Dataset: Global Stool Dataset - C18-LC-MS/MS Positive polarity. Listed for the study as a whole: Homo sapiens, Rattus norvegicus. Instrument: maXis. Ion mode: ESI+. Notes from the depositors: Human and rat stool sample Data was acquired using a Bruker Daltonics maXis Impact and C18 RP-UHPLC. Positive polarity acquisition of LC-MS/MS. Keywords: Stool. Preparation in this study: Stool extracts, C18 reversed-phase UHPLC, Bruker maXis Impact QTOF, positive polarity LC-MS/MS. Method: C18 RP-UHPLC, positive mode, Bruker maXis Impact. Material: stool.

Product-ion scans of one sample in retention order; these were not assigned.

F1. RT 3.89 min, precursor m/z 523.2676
Mass & abundance \\
120.080 & 100 \\
191.117 & 68 \\
129.102 & 47 \\
170.060 & 47 \\
159.090 & 35 \\
201.122 & 32 \\
186.124 & 29 \\
136.077 & 27 \\
245.080 & 26 \\
110.073 & 23 \\
153.065 & 21 \\
118.084 & 20 \\
207.114 & 19 \\
391.693 & 18 \\
217.081 & 18 \\
229.115 & 18 \\
169.132 & 17 \\
182.087 & 17 \\
213.123 & 17 \\
195.117 & 16 \\
400.214 & 16 \\
267.175 & 16 \\
185.094 & 16 \\
458.196 & 15 \\
132.077 & 15 \\
200.143 & 15 \\
191.080 & 15 \\
356.185 & 15 \\
184.108 & 14 \\
212.135 & 14 \\
226.118 & 14 \\
162.049 & 14 \\
204.127 & 14 \\
212.083 & 14 \\
272.171 & 14 \\
263.136 & 14 \\

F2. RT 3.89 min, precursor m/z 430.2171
Mass & abundance \\
229.155 & 100 \\
120.080 & 70 \\
129.101 & 65 \\
110.070 & 64 \\
173.129 & 52 \\
159.091 & 46 \\
197.131 & 33 \\
188.068 & 33 \\
223.151 & 26 \\
136.075 & 24 \\
178.136 & 24 \\
231.114 & 23 \\
251.149 & 20 \\
386.239 & 20 \\
130.066 & 20 \\
186.123 & 19 \\
201.122 & 19 \\
130.051 & 18 \\
316.188 & 18 \\
143.120 & 18 \\
171.146 & 17 \\
205.093 & 17 \\
138.054 & 17 \\
211.142 & 17 \\
237.114 & 16 \\
126.053 & 16 \\
253.125 & 16 \\
283.135 & 16 \\
103.053 & 15 \\
273.156 & 15 \\
230.156 & 15 \\
145.060 & 15 \\
132.101 & 14 \\
166.087 & 14 \\
157.096 & 14 \\
169.065 & 14 \\

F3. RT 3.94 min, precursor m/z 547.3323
Mass & abundance \\
133.085 & 100 \\
177.111 & 60 \\
201.126 & 41 \\
129.103 & 36 \\
233.126 & 31 \\
159.092 & 31 \\
156.075 & 27 \\
199.108 & 25 \\
171.108 & 24 \\
215.140 & 22 \\
110.069 & 22 \\
120.080 & 20 \\
263.144 & 19 \\
166.085 & 19 \\
173.129 & 19 \\
183.150 & 19 \\
209.095 & 19 \\
136.076 & 18 \\
221.142 & 18 \\
209.153 & 17 \\
229.115 & 17 \\
153.102 & 17 \\
312.213 & 16 \\
251.100 & 16 \\
263.123 & 16 \\
175.103 & 16 \\
474.212 & 16 \\
181.101 & 16 \\
233.150 & 15 \\
178.114 & 15 \\
544.260 & 15 \\
121.081 & 15 \\
240.135 & 15 \\
409.180 & 14 \\
203.106 & 14 \\
281.157 & 14 \\

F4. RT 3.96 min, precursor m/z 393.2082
Mass & abundance \\
120.080 & 100 \\
110.071 & 76 \\
200.140 & 69 \\
155.117 & 56 \\
103.055 & 29 \\
201.126 & 28 \\
183.113 & 25 \\
166.085 & 25 \\
141.101 & 23 \\
162.102 & 23 \\
129.102 & 22 \\
166.060 & 21 \\
138.092 & 16 \\
121.083 & 16 \\
195.082 & 15 \\
158.101 & 15 \\
167.090 & 14 \\
225.100 & 12 \\
212.114 & 11 \\
156.102 & 11 \\
235.118 & 10 \\
136.075 & 10 \\
313.157 & 10 \\
257.140 & 10 \\
200.103 & 10 \\
393.206 & 9 \\
175.090 & 9 \\
110.026 & 9 \\
207.122 & 9 \\
258.144 & 9 \\
131.087 & 9 \\
131.053 & 8 \\
246.183 & 8 \\
233.130 & 8 \\
147.112 & 8 \\
159.087 & 8 \\

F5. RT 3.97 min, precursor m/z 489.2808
Mass & abundance \\
120.081 & 100 \\
129.103 & 74 \\
110.069 & 70 \\
173.126 & 65 \\
136.075 & 59 \\
229.157 & 45 \\
130.087 & 45 \\
253.141 & 45 \\
169.094 & 43 \\
175.120 & 43 \\
102.053 & 41 \\
240.130 & 41 \\
243.134 & 37 \\
270.149 & 36 \\
239.113 & 36 \\
143.116 & 34 \\
221.122 & 34 \\
347.218 & 34 \\
201.123 & 34 \\
116.072 & 33 \\
329.156 & 32 \\
199.139 & 30 \\
216.073 & 30 \\
263.139 & 30 \\
332.108 & 30 \\
130.059 & 30 \\
289.125 & 29 \\
356.200 & 29 \\
159.090 & 29 \\
331.114 & 29 \\
188.066 & 29 \\
144.079 & 28 \\
147.077 & 28 \\
233.166 & 28 \\
233.098 & 28 \\
178.126 & 28 \\

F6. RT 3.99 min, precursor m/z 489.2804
Mass & abundance \\
120.078 & 100 \\
136.075 & 69 \\
201.121 & 64 \\
129.104 & 57 \\
173.127 & 55 \\
159.093 & 51 \\
199.138 & 51 \\
110.072 & 43 \\
229.150 & 42 \\
313.156 & 39 \\
143.121 & 39 \\
244.132 & 39 \\
241.135 & 38 \\
180.103 & 35 \\
243.133 & 34 \\
379.159 & 33 \\
175.112 & 32 \\
132.101 & 31 \\
283.142 & 30 \\
169.092 & 29 \\
216.124 & 29 \\
155.126 & 27 \\
221.132 & 26 \\
239.106 & 25 \\
217.104 & 25 \\
112.092 & 24 \\
214.114 & 24 \\
143.083 & 23 \\
148.057 & 23 \\
166.059 & 23 \\
200.137 & 23 \\
263.176 & 23 \\
264.096 & 23 \\
302.146 & 23 \\
252.140 & 22 \\
167.091 & 22 \\

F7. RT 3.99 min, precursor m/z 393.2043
Mass & abundance \\
120.081 & 100 \\
110.071 & 71 \\
235.109 & 45 \\
103.054 & 35 \\
183.112 & 25 \\
200.138 & 21 \\
201.122 & 21 \\
121.084 & 19 \\
175.084 & 18 \\
166.084 & 18 \\
190.083 & 18 \\
130.064 & 16 \\
236.112 & 16 \\
155.117 & 15 \\
257.138 & 11 \\
129.102 & 11 \\
130.086 & 11 \\
195.088 & 10 \\
138.091 & 10 \\
136.077 & 9 \\
181.059 & 9 \\
218.078 & 8 \\
197.114 & 8 \\
382.145 & 8 \\
162.101 & 8 \\
240.108 & 8 \\
172.076 & 8 \\
263.102 & 7 \\
241.120 & 7 \\
231.111 & 7 \\
159.090 & 7 \\
141.104 & 7 \\
217.099 & 7 \\
217.130 & 7 \\
156.103 & 7 \\
138.062 & 7 \\

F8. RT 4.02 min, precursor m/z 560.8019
Mass & abundance \\
120.081 & 100 \\
217.081 & 61 \\
129.101 & 41 \\
136.074 & 29 \\
226.154 & 29 \\
245.076 & 26 \\
237.121 & 22 \\
240.133 & 20 \\
355.200 & 19 \\
187.109 & 19 \\
262.121 & 18 \\
115.085 & 17 \\
346.124 & 17 \\
199.110 & 17 \\
520.271 & 16 \\
162.050 & 16 \\
219.145 & 16 \\
110.070 & 14 \\
191.116 & 14 \\
143.085 & 13 \\
116.069 & 13 \\
229.122 & 13 \\
159.087 & 13 \\
280.139 & 13 \\
181.060 & 13 \\
215.139 & 12 \\
372.226 & 12 \\
328.117 & 12 \\
102.054 & 12 \\
201.122 & 12 \\
400.212 & 12 \\
188.074 & 12 \\
202.086 & 12 \\
175.103 & 12 \\
143.119 & 11 \\
203.125 & 11 \\

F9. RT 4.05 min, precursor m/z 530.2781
Mass & abundance \\
173.128 & 100 \\
186.123 & 30 \\
129.102 & 25 \\
201.122 & 21 \\
188.069 & 19 \\
157.097 & 12 \\
136.074 & 12 \\
174.129 & 12 \\
183.111 & 11 \\
370.209 & 11 \\
283.139 & 10 \\
159.090 & 9 \\
273.157 & 9 \\
215.138 & 9 \\
281.122 & 8 \\
187.106 & 8 \\
167.081 & 8 \\
229.154 & 8 \\
299.137 & 8 \\
110.071 & 8 \\
213.124 & 8 \\
128.107 & 8 \\
155.081 & 8 \\
101.069 & 8 \\
155.119 & 8 \\
238.122 & 8 \\
386.237 & 8 \\
185.091 & 7 \\
242.112 & 7 \\
227.109 & 7 \\
427.232 & 7 \\
274.134 & 7 \\
146.056 & 7 \\
316.166 & 7 \\
158.091 & 7 \\
252.086 & 6 \\

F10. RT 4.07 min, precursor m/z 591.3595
Mass & abundance \\
133.086 & 100 \\
213.160 & 40 \\
177.111 & 39 \\
185.164 & 24 \\
159.093 & 18 \\
279.133 & 18 \\
312.232 & 16 \\
235.143 & 16 \\
120.081 & 13 \\
136.076 & 12 \\
201.122 & 10 \\
134.090 & 10 \\
235.106 & 10 \\
200.141 & 9 \\
175.098 & 9 \\
147.038 & 8 \\
116.072 & 8 \\
272.174 & 8 \\
304.154 & 8 \\
141.104 & 7 \\
215.142 & 7 \\
162.056 & 7 \\
207.117 & 7 \\
219.080 & 7 \\
263.137 & 7 \\
213.127 & 7 \\
283.173 & 7 \\
213.086 & 7 \\
215.098 & 7 \\
187.108 & 6 \\
229.153 & 6 \\
180.101 & 6 \\
292.124 & 6 \\
166.087 & 6 \\
233.169 & 6 \\
250.121 & 6 \\

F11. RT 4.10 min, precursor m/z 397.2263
Mass & abundance \\
173.129 & 100 \\
201.122 & 77 \\
129.102 & 73 \\
165.055 & 56 \\
244.130 & 49 \\
202.125 & 41 \\
120.081 & 39 \\
209.090 & 35 \\
156.102 & 29 \\
226.116 & 28 \\
195.077 & 26 \\
110.072 & 26 \\
184.109 & 25 \\
182.051 & 23 \\
166.088 & 23 \\
304.173 & 22 \\
128.108 & 22 \\
363.196 & 20 \\
136.075 & 20 \\
174.124 & 19 \\
212.099 & 18 \\
167.012 & 18 \\
391.195 & 17 \\
104.051 & 17 \\
126.090 & 17 \\
163.042 & 16 \\
167.081 & 16 \\
139.089 & 16 \\
130.049 & 16 \\
214.119 & 16 \\
373.184 & 16 \\
130.064 & 15 \\
157.107 & 15 \\
107.049 & 15 \\
258.160 & 14 \\
121.084 & 14 \\

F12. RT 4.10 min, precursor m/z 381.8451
Mass & abundance \\
120.081 & 100 \\
110.071 & 76 \\
103.054 & 21 \\
121.082 & 17 \\
176.106 & 17 \\
187.147 & 14 \\
235.117 & 13 \\
195.086 & 12 \\
129.103 & 11 \\
233.145 & 11 \\
166.060 & 11 \\
263.104 & 11 \\
207.085 & 10 \\
187.105 & 10 \\
180.100 & 10 \\
104.062 & 9 \\
208.073 & 9 \\
182.106 & 9 \\
234.160 & 9 \\
379.192 & 9 \\
207.126 & 9 \\
245.129 & 8 \\
229.122 & 8 \\
189.097 & 8 \\
197.108 & 8 \\
118.065 & 8 \\
148.060 & 8 \\
93.045 & 8 \\
217.109 & 8 \\
162.101 & 8 \\
257.137 & 8 \\
156.104 & 8 \\
159.090 & 8 \\
268.136 & 8 \\
213.136 & 7 \\
230.142 & 7 \\

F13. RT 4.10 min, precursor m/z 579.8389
Mass & abundance \\
173.129 & 100 \\
229.153 & 66 \\
129.102 & 44 \\
201.123 & 40 \\
174.128 & 33 \\
186.126 & 31 \\
263.133 & 30 \\
282.177 & 26 \\
197.128 & 26 \\
136.076 & 24 \\
285.187 & 24 \\
120.079 & 22 \\
247.065 & 20 \\
169.094 & 20 \\
230.154 & 20 \\
301.138 & 19 \\
215.138 & 19 \\
110.072 & 16 \\
199.113 & 16 \\
245.045 & 15 \\
397.245 & 15 \\
227.106 & 15 \\
273.155 & 15 \\
277.112 & 14 \\
276.174 & 14 \\
384.208 & 14 \\
166.093 & 14 \\
256.116 & 14 \\
313.157 & 14 \\
231.145 & 14 \\
569.310 & 14 \\
341.077 & 13 \\
150.094 & 13 \\
171.077 & 13 \\
406.226 & 13 \\
198.125 & 13 \\

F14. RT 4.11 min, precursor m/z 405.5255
Mass & abundance \\
120.081 & 100 \\
110.071 & 96 \\
235.118 & 26 \\
103.054 & 25 \\
162.103 & 20 \\
166.061 & 20 \\
121.083 & 15 \\
207.125 & 13 \\
212.118 & 12 \\
257.139 & 12 \\
382.151 & 11 \\
225.099 & 11 \\
136.075 & 10 \\
167.092 & 10 \\
195.090 & 10 \\
400.161 & 10 \\
130.066 & 7 \\
285.134 & 7 \\
282.119 & 7 \\
179.095 & 7 \\
93.045 & 7 \\
197.102 & 6 \\
152.082 & 6 \\
159.092 & 6 \\
111.073 & 6 \\
177.090 & 5 \\
163.100 & 5 \\
371.164 & 5 \\
122.071 & 5 \\
263.102 & 5 \\
236.119 & 5 \\
338.172 & 5 \\
246.100 & 5 \\
104.057 & 5 \\
382.181 & 5 \\
138.065 & 5 \\

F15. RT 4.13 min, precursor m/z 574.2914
Mass & abundance \\
110.071 & 100 \\
229.154 & 90 \\
187.110 & 75 \\
148.061 & 51 \\
136.077 & 43 \\
297.155 & 43 \\
215.136 & 41 \\
120.080 & 35 \\
247.128 & 31 \\
465.239 & 30 \\
129.102 & 30 \\
173.052 & 29 \\
349.131 & 29 \\
253.100 & 28 \\
230.076 & 28 \\
315.168 & 27 \\
230.158 & 27 \\
201.126 & 26 \\
367.124 & 25 \\
143.119 & 23 \\
197.128 & 22 \\
226.113 & 22 \\
156.078 & 20 \\
215.098 & 20 \\
229.101 & 20 \\
284.120 & 20 \\
424.219 & 19 \\
227.101 & 19 \\
367.148 & 19 \\
470.120 & 18 \\
208.101 & 18 \\
350.219 & 18 \\
137.064 & 18 \\
271.129 & 18 \\
349.691 & 18 \\
173.123 & 17 \\

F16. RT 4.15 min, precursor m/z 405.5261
Mass & abundance \\
120.081 & 100 \\
110.072 & 71 \\
235.117 & 30 \\
136.077 & 27 \\
188.072 & 27 \\
173.131 & 24 \\
103.054 & 24 \\
159.091 & 23 \\
111.075 & 18 \\
207.124 & 14 \\
170.060 & 13 \\
166.063 & 12 \\
400.166 & 12 \\
162.103 & 12 \\
207.087 & 11 \\
201.121 & 11 \\
257.140 & 11 \\
130.068 & 11 \\
121.083 & 9 \\
197.101 & 9 \\
282.124 & 9 \\
246.116 & 9 \\
233.099 & 9 \\
179.094 & 9 \\
212.119 & 8 \\
166.084 & 8 \\
192.080 & 8 \\
298.146 & 8 \\
217.138 & 8 \\
119.070 & 7 \\
184.104 & 7 \\
236.122 & 7 \\
253.122 & 7 \\
369.158 & 7 \\
229.072 & 7 \\
117.057 & 6 \\

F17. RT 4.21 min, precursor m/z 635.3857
Mass & abundance \\
133.085 & 100 \\
177.112 & 36 \\
229.153 & 21 \\
120.079 & 18 \\
201.124 & 14 \\
150.092 & 14 \\
236.112 & 13 \\
221.140 & 13 \\
226.162 & 13 \\
263.143 & 12 \\
129.101 & 11 \\
581.306 & 11 \\
214.123 & 10 \\
265.154 & 10 \\
477.250 & 10 \\
228.134 & 9 \\
215.142 & 9 \\
187.144 & 9 \\
134.088 & 9 \\
175.113 & 9 \\
169.131 & 9 \\
245.082 & 9 \\
371.160 & 9 \\
110.069 & 8 \\
313.175 & 8 \\
324.111 & 8 \\
483.160 & 8 \\
336.151 & 8 \\
216.123 & 8 \\
138.059 & 8 \\
161.091 & 8 \\
218.085 & 8 \\
130.064 & 8 \\
217.080 & 8 \\
360.192 & 8 \\
317.123 & 8 \\

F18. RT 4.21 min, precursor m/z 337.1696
Mass & abundance \\
164.069 & 100 \\
233.069 & 69 \\
136.076 & 60 \\
189.043 & 51 \\
337.169 & 45 \\
145.018 & 43 \\
315.159 & 36 \\
182.082 & 33 \\
207.054 & 26 \\
174.069 & 24 \\
196.086 & 23 \\
277.097 & 23 \\
163.026 & 23 \\
120.081 & 20 \\
183.079 & 20 \\
161.066 & 17 \\
178.144 & 16 \\
301.187 & 16 \\
122.061 & 15 \\
137.083 & 14 \\
251.075 & 14 \\
321.116 & 14 \\
181.045 & 14 \\
205.102 & 13 \\
171.082 & 13 \\
155.080 & 13 \\
234.075 & 12 \\
293.145 & 12 \\
181.101 & 12 \\
278.104 & 12 \\
146.063 & 12 \\
260.090 & 11 \\
173.123 & 11 \\
130.087 & 11 \\
195.115 & 11 \\
287.116 & 11 \\

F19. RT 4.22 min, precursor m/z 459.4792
Mass & abundance \\
110.071 & 100 \\
136.076 & 81 \\
120.081 & 68 \\
237.123 & 43 \\
235.119 & 25 \\
201.121 & 18 \\
257.139 & 17 \\
207.123 & 17 \\
162.101 & 17 \\
129.102 & 16 \\
192.102 & 16 \\
166.060 & 16 \\
174.090 & 16 \\
285.134 & 14 \\
193.101 & 12 \\
283.144 & 12 \\
219.119 & 12 \\
138.062 & 11 \\
195.088 & 11 \\
400.156 & 11 \\
282.117 & 11 \\
119.050 & 10 \\
246.182 & 10 \\
130.087 & 10 \\
236.125 & 9 \\
135.064 & 9 \\
238.129 & 9 \\
176.073 & 9 \\
355.133 & 9 \\
229.119 & 8 \\
225.099 & 8 \\
286.140 & 8 \\
355.679 & 8 \\
344.166 & 8 \\
202.081 & 8 \\
111.073 & 8 \\

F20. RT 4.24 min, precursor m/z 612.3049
Mass & abundance \\
237.123 & 100 \\
110.071 & 96 \\
120.081 & 87 \\
235.110 & 83 \\
136.076 & 53 \\
129.102 & 51 \\
215.143 & 45 \\
265.116 & 38 \\
147.110 & 35 \\
187.108 & 32 \\
101.073 & 32 \\
126.054 & 30 \\
166.058 & 30 \\
229.158 & 30 \\
207.121 & 29 \\
263.098 & 28 \\
177.099 & 28 \\
134.095 & 27 \\
383.183 & 27 \\
266.114 & 26 \\
147.043 & 26 \\
159.094 & 26 \\
225.101 & 25 \\
192.098 & 25 \\
221.131 & 25 \\
244.093 & 24 \\
156.076 & 24 \\
275.142 & 23 \\
277.111 & 23 \\
249.131 & 23 \\
125.079 & 22 \\
303.154 & 22 \\
279.138 & 22 \\
472.346 & 22 \\
127.038 & 21 \\
454.258 & 21 \\

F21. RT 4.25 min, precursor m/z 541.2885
Mass & abundance \\
223.156 & 100 \\
251.151 & 86 \\
169.097 & 84 \\
286.175 & 68 \\
141.102 & 63 \\
120.081 & 44 \\
298.140 & 38 \\
178.132 & 34 \\
110.072 & 27 \\
189.125 & 18 \\
231.108 & 17 \\
129.103 & 16 \\
417.216 & 14 \\
419.239 & 13 \\
171.114 & 13 \\
445.204 & 13 \\
252.150 & 13 \\
287.180 & 11 \\
170.099 & 11 \\
235.111 & 11 \\
138.066 & 11 \\
342.145 & 10 \\
389.699 & 10 \\
316.167 & 10 \\
224.157 & 10 \\
299.142 & 10 \\
353.205 & 10 \\
277.117 & 9 \\
528.243 & 9 \\
199.112 & 9 \\
102.054 & 9 \\
118.085 & 8 \\
259.109 & 8 \\
136.077 & 8 \\
502.236 & 8 \\
180.103 & 8 \\

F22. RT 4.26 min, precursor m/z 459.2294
Mass & abundance \\
120.081 & 100 \\
129.102 & 69 \\
110.071 & 69 \\
130.066 & 51 \\
136.077 & 48 \\
201.121 & 47 \\
252.110 & 42 \\
235.117 & 35 \\
209.104 & 34 \\
215.141 & 32 \\
256.149 & 31 \\
147.115 & 30 \\
143.077 & 30 \\
197.125 & 29 \\
187.143 & 29 \\
183.114 & 28 \\
329.185 & 28 \\
187.075 & 28 \\
229.118 & 27 \\
315.169 & 27 \\
337.192 & 26 \\
237.129 & 26 \\
132.081 & 25 \\
285.134 & 24 \\
123.045 & 23 \\
224.119 & 23 \\
169.097 & 22 \\
342.149 & 22 \\
211.114 & 22 \\
253.160 & 21 \\
141.101 & 21 \\
254.141 & 21 \\
192.101 & 21 \\
200.134 & 21 \\
243.074 & 21 \\
159.089 & 20 \\

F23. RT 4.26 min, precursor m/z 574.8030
Mass & abundance \\
217.120 & 100 \\
120.081 & 70 \\
129.100 & 59 \\
229.156 & 57 \\
148.058 & 54 \\
136.078 & 53 \\
272.121 & 48 \\
110.071 & 46 \\
159.092 & 46 \\
143.119 & 44 \\
157.132 & 42 \\
256.132 & 40 \\
187.106 & 39 \\
215.138 & 37 \\
185.093 & 36 \\
240.130 & 36 \\
166.084 & 35 \\
186.128 & 34 \\
185.131 & 33 \\
183.152 & 32 \\
205.098 & 31 \\
398.163 & 31 \\
216.101 & 31 \\
293.107 & 30 \\
201.121 & 30 \\
227.107 & 29 \\
349.136 & 29 \\
484.252 & 29 \\
199.179 & 29 \\
280.127 & 29 \\
157.063 & 28 \\
229.122 & 28 \\
173.056 & 28 \\
301.130 & 28 \\
308.194 & 27 \\
177.114 & 27 \\

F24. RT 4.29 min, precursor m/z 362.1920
Mass & abundance \\
362.193 & 100 \\
359.686 & 93 \\
251.082 & 58 \\
360.187 & 45 \\
233.069 & 44 \\
207.053 & 44 \\
189.043 & 44 \\
133.086 & 43 \\
277.095 & 37 \\
177.112 & 32 \\
144.076 & 30 \\
337.678 & 30 \\
145.017 & 28 \\
196.081 & 27 \\
174.073 & 25 \\
142.038 & 24 \\
215.069 & 23 \\
205.088 & 23 \\
360.688 & 22 \\
165.053 & 22 \\
130.066 & 20 \\
169.000 & 19 \\
338.175 & 19 \\
120.050 & 19 \\
240.116 & 18 \\
321.117 & 18 \\
229.154 & 17 \\
120.081 & 16 \\
337.183 & 16 \\
217.099 & 15 \\
278.095 & 15 \\
100.989 & 14 \\
241.091 & 14 \\
178.114 & 14 \\
183.081 & 14 \\
139.050 & 14 \\

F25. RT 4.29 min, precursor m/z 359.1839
Mass & abundance \\
359.185 & 100 \\
233.070 & 48 \\
189.043 & 41 \\
277.097 & 38 \\
218.098 & 35 \\
207.054 & 33 \\
337.169 & 33 \\
251.081 & 30 \\
145.016 & 26 \\
196.087 & 25 \\
161.065 & 21 \\
240.110 & 18 \\
321.121 & 17 \\
249.119 & 16 \\
163.028 & 16 \\
183.076 & 13 \\
315.158 & 13 \\
174.073 & 12 \\
177.109 & 11 \\
205.089 & 11 \\
120.083 & 10 \\
303.114 & 10 \\
337.671 & 10 \\
199.182 & 9 \\
144.078 & 9 \\
262.125 & 9 \\
100.992 & 9 \\
259.086 & 9 \\
235.075 & 8 \\
284.140 & 8 \\
293.146 & 7 \\
227.105 & 7 \\
215.061 & 7 \\
181.039 & 7 \\
295.110 & 6 \\
322.125 & 6 \\

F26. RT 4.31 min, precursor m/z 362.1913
Mass & abundance \\
362.192 & 100 \\
359.689 & 72 \\
337.669 & 70 \\
120.079 & 62 \\
177.116 & 53 \\
277.090 & 48 \\
156.085 & 47 \\
360.184 & 46 \\
251.083 & 46 \\
168.993 & 41 \\
218.091 & 38 \\
207.053 & 37 \\
223.161 & 36 \\
321.124 & 34 \\
149.057 & 32 \\
110.071 & 31 \\
163.030 & 30 \\
226.094 & 30 \\
338.181 & 30 \\
161.057 & 28 \\
133.085 & 28 \\
235.108 & 27 \\
186.086 & 27 \\
195.082 & 26 \\
273.125 & 26 \\
161.126 & 26 \\
268.033 & 26 \\
347.168 & 26 \\
248.179 & 26 \\
208.086 & 25 \\
146.024 & 25 \\
303.167 & 25 \\
144.077 & 25 \\
162.090 & 25 \\
124.073 & 24 \\
176.075 & 24 \\

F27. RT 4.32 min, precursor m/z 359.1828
Mass & abundance \\
359.182 & 100 \\
233.070 & 58 \\
251.079 & 43 \\
199.180 & 41 \\
207.055 & 40 \\
277.095 & 39 \\
189.042 & 37 \\
337.169 & 28 \\
183.073 & 26 \\
218.100 & 24 \\
174.075 & 22 \\
145.016 & 21 \\
321.119 & 19 \\
240.111 & 19 \\
196.087 & 18 \\
245.185 & 17 \\
161.064 & 17 \\
139.051 & 16 \\
120.081 & 16 \\
235.064 & 15 \\
303.112 & 15 \\
144.078 & 14 \\
249.121 & 14 \\
163.028 & 13 \\
315.154 & 13 \\
239.148 & 12 \\
177.113 & 12 \\
152.053 & 11 \\
284.146 & 11 \\
204.083 & 11 \\
110.066 & 10 \\
180.105 & 10 \\
333.186 & 10 \\
221.136 & 10 \\
252.081 & 10 \\
280.118 & 10 \\

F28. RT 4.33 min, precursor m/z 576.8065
Mass & abundance \\
209.102 & 100 \\
322.186 & 75 \\
169.097 & 71 \\
286.174 & 49 \\
141.102 & 38 \\
120.080 & 35 \\
110.070 & 25 \\
298.138 & 23 \\
181.108 & 19 \\
192.076 & 19 \\
323.189 & 18 \\
166.060 & 16 \\
189.123 & 15 \\
210.104 & 14 \\
287.180 & 13 \\
231.113 & 13 \\
445.213 & 13 \\
270.146 & 12 \\
249.124 & 11 \\
304.173 & 10 \\
417.215 & 10 \\
116.069 & 9 \\
229.152 & 9 \\
159.089 & 9 \\
180.102 & 8 \\
142.106 & 8 \\
261.126 & 8 \\
376.199 & 8 \\
411.220 & 7 \\
199.106 & 7 \\
118.087 & 7 \\
360.159 & 7 \\
490.277 & 7 \\
251.151 & 6 \\
144.102 & 6 \\
201.088 & 6 \\

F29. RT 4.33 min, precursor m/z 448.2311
Mass & abundance \\
120.080 & 100 \\
129.101 & 56 \\
217.080 & 14 \\
229.153 & 14 \\
235.105 & 12 \\
121.083 & 12 \\
276.169 & 11 \\
201.123 & 9 \\
199.179 & 9 \\
103.055 & 8 \\
263.101 & 8 \\
249.125 & 8 \\
112.075 & 8 \\
159.091 & 6 \\
166.083 & 6 \\
181.060 & 6 \\
229.119 & 5 \\
230.157 & 5 \\
215.137 & 5 \\
171.075 & 5 \\
218.086 & 5 \\
163.036 & 5 \\
175.087 & 5 \\
231.160 & 5 \\
257.137 & 5 \\
152.069 & 4 \\
357.242 & 4 \\
158.092 & 4 \\
245.074 & 4 \\
130.062 & 4 \\
126.054 & 4 \\
102.051 & 4 \\
110.071 & 4 \\
227.168 & 4 \\
191.116 & 4 \\
226.116 & 4 \\

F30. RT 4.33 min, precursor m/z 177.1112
Mass & abundance \\
130.066 & 100 \\
131.064 & 26 \\
103.056 & 22 \\
139.005 & 16 \\
106.066 & 11 \\
144.041 & 10 \\
169.087 & 10 \\
128.047 & 10 \\
129.051 & 9 \\
140.945 & 9 \\
133.071 & 8 \\
124.994 & 8 \\
164.123 & 8 \\
146.064 & 8 \\
125.990 & 8 \\
157.020 & 8 \\
175.025 & 8 \\
161.051 & 6 \\
131.089 & 6 \\
114.968 & 5 \\

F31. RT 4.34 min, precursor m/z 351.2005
Mass & abundance \\
133.086 & 100 \\
175.122 & 74 \\
221.133 & 41 \\
130.066 & 40 \\
335.156 & 38 \\
120.079 & 38 \\
287.203 & 37 \\
259.187 & 36 \\
269.189 & 36 \\
288.196 & 36 \\
187.087 & 35 \\
228.071 & 34 \\
146.059 & 34 \\
176.124 & 34 \\
244.135 & 33 \\
334.122 & 33 \\
107.059 & 33 \\
197.129 & 32 \\
159.094 & 31 \\
328.168 & 31 \\
334.211 & 31 \\
314.109 & 30 \\
251.173 & 30 \\
315.194 & 28 \\
289.188 & 27 \\
192.112 & 27 \\
229.133 & 27 \\
286.145 & 27 \\
170.110 & 27 \\
119.049 & 26 \\
124.085 & 26 \\
98.059 & 25 \\
180.160 & 25 \\
187.106 & 25 \\
240.128 & 25 \\
276.239 & 25 \\

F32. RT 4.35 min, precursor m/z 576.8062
Mass & abundance \\
209.104 & 100 \\
169.096 & 70 \\
322.185 & 63 \\
286.173 & 58 \\
120.081 & 46 \\
141.102 & 43 \\
298.140 & 29 \\
192.075 & 28 \\
110.073 & 24 \\
299.054 & 21 \\
323.194 & 21 \\
287.177 & 19 \\
189.121 & 17 \\
528.252 & 16 \\
376.200 & 14 \\
417.215 & 14 \\
210.106 & 14 \\
387.221 & 13 \\
181.108 & 12 \\
159.088 & 12 \\
251.144 & 11 \\
287.056 & 11 \\
166.083 & 10 \\
199.107 & 10 \\
229.120 & 10 \\
136.086 & 10 \\
233.163 & 10 \\
180.103 & 10 \\
205.100 & 10 \\
369.212 & 10 \\
282.186 & 10 \\
411.224 & 10 \\
207.117 & 9 \\
445.210 & 9 \\
199.177 & 9 \\
166.060 & 9 \\

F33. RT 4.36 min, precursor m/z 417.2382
Mass & abundance \\
294.157 & 100 \\
295.158 & 56 \\
231.083 & 54 \\
143.118 & 34 \\
399.203 & 31 \\
110.071 & 31 \\
159.088 & 30 \\
180.104 & 29 \\
229.157 & 27 \\
188.069 & 27 \\
133.084 & 27 \\
349.181 & 27 \\
123.044 & 26 \\
308.134 & 26 \\
170.056 & 25 \\
151.104 & 25 \\
207.114 & 25 \\
415.202 & 24 \\
185.161 & 24 \\
166.085 & 23 \\
195.081 & 22 \\
230.135 & 22 \\
232.089 & 22 \\
108.042 & 22 \\
177.111 & 21 \\
229.102 & 21 \\
266.120 & 21 \\
223.153 & 20 \\
251.070 & 20 \\
155.081 & 20 \\
226.134 & 20 \\
293.146 & 20 \\
400.216 & 20 \\
144.107 & 19 \\
201.120 & 19 \\
153.095 & 19 \\

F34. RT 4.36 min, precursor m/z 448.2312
Mass & abundance \\
120.081 & 100 \\
129.100 & 84 \\
229.155 & 35 \\
159.091 & 27 \\
103.055 & 21 \\
130.065 & 20 \\
136.077 & 19 \\
217.080 & 19 \\
130.089 & 18 \\
279.146 & 18 \\
110.070 & 17 \\
201.121 & 17 \\
209.094 & 17 \\
354.147 & 17 \\
276.172 & 17 \\
205.094 & 16 \\
381.193 & 15 \\
170.060 & 15 \\
133.083 & 15 \\
218.093 & 15 \\
446.225 & 15 \\
187.092 & 14 \\
263.141 & 14 \\
381.706 & 14 \\
162.090 & 14 \\
263.094 & 14 \\
132.094 & 14 \\
115.051 & 14 \\
358.167 & 14 \\
199.182 & 13 \\
264.135 & 13 \\
240.147 & 13 \\
171.073 & 13 \\
145.081 & 13 \\
174.087 & 13 \\
338.189 & 13 \\

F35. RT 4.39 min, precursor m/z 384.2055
Mass & abundance \\
384.207 & 100 \\
381.699 & 31 \\
382.200 & 26 \\
233.069 & 18 \\
133.086 & 14 \\
309.076 & 12 \\
326.077 & 12 \\
189.042 & 11 \\
359.687 & 10 \\
277.094 & 10 \\
234.071 & 8 \\
381.194 & 7 \\
251.082 & 7 \\
163.028 & 7 \\
145.017 & 6 \\
177.113 & 6 \\
295.099 & 6 \\
293.141 & 5 \\
313.107 & 5 \\
221.139 & 5 \\
321.123 & 5 \\
175.051 & 5 \\
207.053 & 5 \\
278.100 & 5 \\
252.083 & 5 \\
281.082 & 5 \\
322.122 & 5 \\
240.113 & 5 \\
337.680 & 4 \\
151.040 & 4 \\
147.041 & 4 \\
341.101 & 4 \\
279.099 & 4 \\
168.997 & 4 \\
139.054 & 4 \\
218.099 & 4 \\

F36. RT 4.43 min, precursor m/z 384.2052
Mass & abundance \\
384.208 & 100 \\
381.698 & 41 \\
382.197 & 28 \\
233.069 & 26 \\
133.083 & 25 \\
309.079 & 24 \\
251.079 & 23 \\
145.018 & 17 \\
207.055 & 16 \\
174.076 & 14 \\
197.089 & 14 \\
144.076 & 14 \\
263.170 & 14 \\
183.114 & 13 \\
134.093 & 13 \\
115.034 & 13 \\
189.038 & 12 \\
111.040 & 12 \\
190.051 & 12 \\
201.130 & 12 \\
130.069 & 12 \\
159.120 & 12 \\
175.053 & 12 \\
184.133 & 12 \\
169.006 & 11 \\
151.038 & 11 \\
280.167 & 11 \\
320.100 & 11 \\
304.118 & 11 \\
381.199 & 11 \\
155.113 & 11 \\
119.050 & 10 \\
174.055 & 10 \\
182.041 & 10 \\
201.114 & 10 \\
222.089 & 10 \\

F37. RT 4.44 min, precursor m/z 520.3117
Mass & abundance \\
171.113 & 100 \\
143.118 & 83 \\
227.102 & 60 \\
270.181 & 54 \\
318.176 & 48 \\
133.085 & 37 \\
185.165 & 31 \\
199.108 & 29 \\
204.134 & 29 \\
120.081 & 24 \\
431.258 & 21 \\
414.236 & 21 \\
340.188 & 20 \\
301.152 & 20 \\
177.111 & 19 \\
116.071 & 19 \\
228.105 & 19 \\
130.086 & 19 \\
129.101 & 19 \\
454.230 & 18 \\
144.078 & 17 \\
147.111 & 17 \\
331.189 & 17 \\
172.113 & 16 \\
186.126 & 15 \\
183.113 & 15 \\
211.145 & 14 \\
329.145 & 14 \\
166.085 & 14 \\
159.094 & 14 \\
225.159 & 13 \\
221.132 & 13 \\
228.128 & 13 \\
205.096 & 13 \\
329.178 & 13 \\
229.153 & 12 \\

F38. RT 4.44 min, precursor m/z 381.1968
Mass & abundance \\
381.195 & 100 \\
233.070 & 52 \\
277.097 & 30 \\
359.183 & 23 \\
218.100 & 22 \\
174.072 & 22 \\
207.052 & 22 \\
321.122 & 21 \\
251.080 & 21 \\
189.044 & 20 \\
133.086 & 20 \\
145.016 & 20 \\
180.101 & 19 \\
359.691 & 18 \\
196.085 & 17 \\
249.114 & 17 \\
227.102 & 16 \\
240.111 & 16 \\
161.064 & 14 \\
284.140 & 13 \\
129.074 & 12 \\
120.082 & 11 \\
365.147 & 11 \\
159.093 & 11 \\
177.110 & 11 \\
221.140 & 10 \\
337.176 & 10 \\
258.100 & 10 \\
234.078 & 9 \\
195.113 & 9 \\
159.114 & 9 \\
271.125 & 9 \\
205.093 & 9 \\
379.236 & 9 \\
221.098 & 8 \\
306.151 & 8 \\

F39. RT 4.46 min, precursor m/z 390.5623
Mass & abundance \\
110.071 & 100 \\
129.102 & 47 \\
253.094 & 44 \\
159.092 & 42 \\
367.137 & 35 \\
120.081 & 34 \\
157.134 & 33 \\
225.096 & 24 \\
349.124 & 22 \\
235.083 & 21 \\
257.141 & 20 \\
130.066 & 19 \\
285.135 & 17 \\
156.077 & 15 \\
350.114 & 15 \\
236.067 & 13 \\
190.061 & 12 \\
180.102 & 11 \\
170.061 & 11 \\
144.078 & 10 \\
245.091 & 9 \\
332.097 & 9 \\
322.118 & 9 \\
263.075 & 9 \\
132.080 & 9 \\
333.084 & 8 \\
219.147 & 8 \\
270.177 & 8 \\
183.112 & 8 \\
197.167 & 7 \\
138.032 & 7 \\
212.121 & 7 \\
384.203 & 7 \\
339.141 & 7 \\
286.141 & 7 \\
228.170 & 6 \\

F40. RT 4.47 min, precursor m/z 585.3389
Mass & abundance \\
157.134 & 100 \\
129.101 & 57 \\
110.072 & 51 \\
120.081 & 36 \\
257.146 & 31 \\
253.094 & 30 \\
185.128 & 29 \\
367.140 & 28 \\
245.185 & 27 \\
201.120 & 25 \\
514.206 & 24 \\
132.101 & 23 \\
551.258 & 23 \\
523.257 & 22 \\
452.228 & 21 \\
349.128 & 20 \\
136.077 & 20 \\
236.066 & 19 \\
519.793 & 17 \\
303.169 & 16 \\
225.102 & 16 \\
221.134 & 16 \\
285.133 & 16 \\
505.792 & 15 \\
229.157 & 15 \\
183.145 & 15 \\
228.175 & 15 \\
166.066 & 14 \\
339.141 & 14 \\
470.321 & 13 \\
400.158 & 13 \\
343.164 & 13 \\
158.134 & 13 \\
171.110 & 13 \\
219.150 & 13 \\
130.102 & 12 \\
